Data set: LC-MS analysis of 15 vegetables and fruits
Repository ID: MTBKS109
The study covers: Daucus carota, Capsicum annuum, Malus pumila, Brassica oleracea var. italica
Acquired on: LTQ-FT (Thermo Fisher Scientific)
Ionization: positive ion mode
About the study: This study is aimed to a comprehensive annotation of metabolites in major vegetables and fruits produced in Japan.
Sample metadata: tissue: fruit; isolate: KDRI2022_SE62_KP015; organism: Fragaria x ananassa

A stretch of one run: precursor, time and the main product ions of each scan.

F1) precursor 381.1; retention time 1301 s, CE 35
w, <10%	339.0,251.1,332.8,335.1,249.9,232.9,290.4,308.3,259.0,235.1,192.0
m, 10-50%	363.2,219.0,201.0,317.0,362.4,173.1
s, >50%	249.0

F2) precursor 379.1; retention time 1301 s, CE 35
w, <10%	271.0,319.0,250.1,315.2,253.1,239.2,317.2,348.7,361.9,247.9,334.1,132.0
m, 10-50%	171.9,289.2,129.8,333.1
s, >50%	361.1,190.0

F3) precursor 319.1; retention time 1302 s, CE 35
m, 10-50%	301.0,189.9
s, >50%	289.0

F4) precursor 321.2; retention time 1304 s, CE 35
w, <10%	303.2,172.0
m, 10-50%	132.0
s, >50%	189.9

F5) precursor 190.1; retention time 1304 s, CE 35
m, 10-50%	130.0
s, >50%	171.9

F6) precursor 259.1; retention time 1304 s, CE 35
s, >50%	129.9

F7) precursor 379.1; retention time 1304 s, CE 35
w, <10%	261.1,331.1,172.1,277.1,370.8
m, 10-50%	319.0,130.0,343.1,289.1,247.1,301.1,351.2,235.0,369.5,282.9,203.2
s, >50%	190.0,361.0

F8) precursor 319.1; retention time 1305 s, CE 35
m, 10-50%	301.1,190.0
s, >50%	289.0

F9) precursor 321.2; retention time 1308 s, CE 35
w, <10%	303.1,172.0
m, 10-50%	131.9
s, >50%	190.0

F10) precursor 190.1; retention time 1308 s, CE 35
m, 10-50%	130.0
s, >50%	171.9

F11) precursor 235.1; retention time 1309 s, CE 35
w, <10%	207.0,188.9
m, 10-50%	179.0,217.1
s, >50%	190.0

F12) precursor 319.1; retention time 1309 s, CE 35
w, <10%	273.1,129.9
m, 10-50%	190.1
s, >50%	289.0,301.0

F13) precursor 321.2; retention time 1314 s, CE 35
w, <10%	303.1
m, 10-50%	132.0
s, >50%	190.0

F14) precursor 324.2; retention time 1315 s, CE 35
s, >50%	268.2

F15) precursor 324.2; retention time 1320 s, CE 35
s, >50%	268.1

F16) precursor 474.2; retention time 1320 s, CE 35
w, <10%	163.0,359.1,289.2,309.4,282.1,248.5,230.1
m, 10-50%	429.4,376.2,182.4,345.1,436.2,276.9,437.7
s, >50%	456.1,294.1,311.9

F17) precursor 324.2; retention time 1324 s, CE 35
s, >50%	268.2

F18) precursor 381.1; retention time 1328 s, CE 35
w, <10%	344.9,202.1
m, 10-50%	335.1,337.0,363.7,184.2,173.0,291.0,179.0,234.1,332.9,290.0,322.9,305.1
s, >50%	249.1,362.9,201.0,219.0

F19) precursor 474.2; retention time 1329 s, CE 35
w, <10%	442.7,213.5,368.3,288.9,344.7,377.0,350.9,433.3
m, 10-50%	311.6,293.7,324.4,294.3,418.3,456.4,244.4,400.4,342.6
s, >50%	429.3

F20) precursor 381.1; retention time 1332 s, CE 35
w, <10%	189.9
m, 10-50%	362.6,323.0,305.2,179.0,334.6,337.0,290.9,345.0,340.0,180.0,246.9,335.4,306.0
s, >50%	219.0,249.1,200.9,363.3

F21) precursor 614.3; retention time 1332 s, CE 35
w, <10%	521.3,440.9
m, 10-50%	596.0,355.3,229.3,425.1,422.3,410.0,495.8,399.4,596.7,523.4,482.3,355.9,525.8,467.2
s, >50%	485.3,443.1

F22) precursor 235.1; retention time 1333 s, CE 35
w, <10%	188.9,207.0
m, 10-50%	179.0,217.0
s, >50%	189.9

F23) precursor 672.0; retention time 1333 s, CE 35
m, 10-50%	519.6,483.1,387.2,612.5,388.3,428.3,480.4,582.5,217.2,538.0,652.1,307.2,446.0,482.1,421.4,412.9,573.3
s, >50%	481.3

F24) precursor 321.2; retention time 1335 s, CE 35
w, <10%	303.1,171.9
m, 10-50%	131.9
s, >50%	190.0

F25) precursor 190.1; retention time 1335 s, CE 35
m, 10-50%	130.0
s, >50%	171.9

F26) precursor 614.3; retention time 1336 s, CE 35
w, <10%	472.0,486.2,539.4
m, 10-50%	596.0,484.5,517.8,452.3,235.1,434.1,515.9,421.0,356.1,467.2,307.3,425.2
s, >50%	485.2,355.1,422.1

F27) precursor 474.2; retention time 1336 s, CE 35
m, 10-50%	377.2,430.3,293.7,249.2,453.4,163.0,259.3,439.3,431.0,429.2,173.0,285.1,371.6,375.9,245.1
s, >50%	456.0,312.0,289.1

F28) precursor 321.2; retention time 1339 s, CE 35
w, <10%	303.1
m, 10-50%	132.0
s, >50%	189.9

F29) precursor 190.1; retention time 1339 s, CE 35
m, 10-50%	129.9
s, >50%	171.9

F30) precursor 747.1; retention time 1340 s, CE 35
m, 10-50%	555.5,440.3,539.2,403.2
s, >50%	401.2,649.0,423.3,729.2,558.0,567.3
